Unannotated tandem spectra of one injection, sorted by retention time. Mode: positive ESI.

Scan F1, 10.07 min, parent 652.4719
Peak m/z, I(rel)
141.8502, 46
295.2151, 135
323.1912, 103
338.1835, 252
440.1135, 157
611.4401, 999
611.5247, 62
612.4492, 97

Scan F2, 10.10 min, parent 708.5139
Peak m/z, I(rel)
327.0782, 304
327.1275, 69
383.1398, 191
439.2023, 296
440.2076, 57
495.2657, 587
496.2664, 78
551.3318, 475
552.3253, 40
607.3895, 384
663.4521, 999
664.4658, 243
708.5145, 970

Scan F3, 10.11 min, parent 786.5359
Peak m/z, I(rel)
124.0866, 999
327.0830, 139
440.2080, 103
491.3128, 124
495.2764, 217
496.2782, 78
551.3350, 389
551.3867, 133
607.4149, 148
608.4099, 109
663.4453, 220
664.4462, 118

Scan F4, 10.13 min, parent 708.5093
Peak m/z, I(rel)
251.0441, 43
327.0757, 149
383.1339, 145
439.2007, 433
440.2058, 42
495.2665, 647
551.3187, 378
552.3109, 33
607.3887, 283
608.3842, 105
663.4458, 999
663.5081, 47
664.4482, 105
665.4398, 39
708.5017, 471

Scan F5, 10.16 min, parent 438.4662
Peak m/z, I(rel)
200.2060, 108
242.2833, 61
385.3673, 82
432.4418, 22
438.4665, 999

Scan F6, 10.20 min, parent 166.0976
Peak m/z, I(rel)
124.0883, 463
125.0863, 179
146.1124, 58
166.0991, 999

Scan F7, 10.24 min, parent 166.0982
Peak m/z, I(rel)
107.9660, 41
108.0644, 90
124.0839, 866
125.0810, 27
126.0099, 46
142.0960, 35
148.0845, 33
149.0659, 39
150.1967, 31
166.0955, 999

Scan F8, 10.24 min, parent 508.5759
Peak m/z, I(rel)
508.5275, 215
508.5803, 999
508.6351, 117

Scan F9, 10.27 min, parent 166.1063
Peak m/z, I(rel)
85.0373, 82
123.0776, 94
124.0845, 999
125.0839, 242
148.0831, 172

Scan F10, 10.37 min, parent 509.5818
Peak m/z, I(rel)
504.8167, 92
509.5776, 999

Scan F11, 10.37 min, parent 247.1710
Peak m/z, I(rel)
124.0850, 999
126.0285, 55
126.1156, 45
148.0884, 112
201.0631, 65
206.0891, 48
206.1319, 80
229.1341, 33
230.1343, 63

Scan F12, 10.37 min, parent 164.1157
Peak m/z, I(rel)
123.0624, 136
145.9571, 140
147.0869, 298
148.0807, 164
164.1133, 999

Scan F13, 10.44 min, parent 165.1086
Peak m/z, I(rel)
95.9974, 50
124.0880, 185
148.0939, 43
165.1099, 999

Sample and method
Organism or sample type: Rosmarinus officinalis
MS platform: Maxis II qTOF
Method: Maxis II qTOF
Setting: plant zone 7
Material: stem
Data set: Rosmarinus officinalis - Rosemary plant - 3D molecular cartography
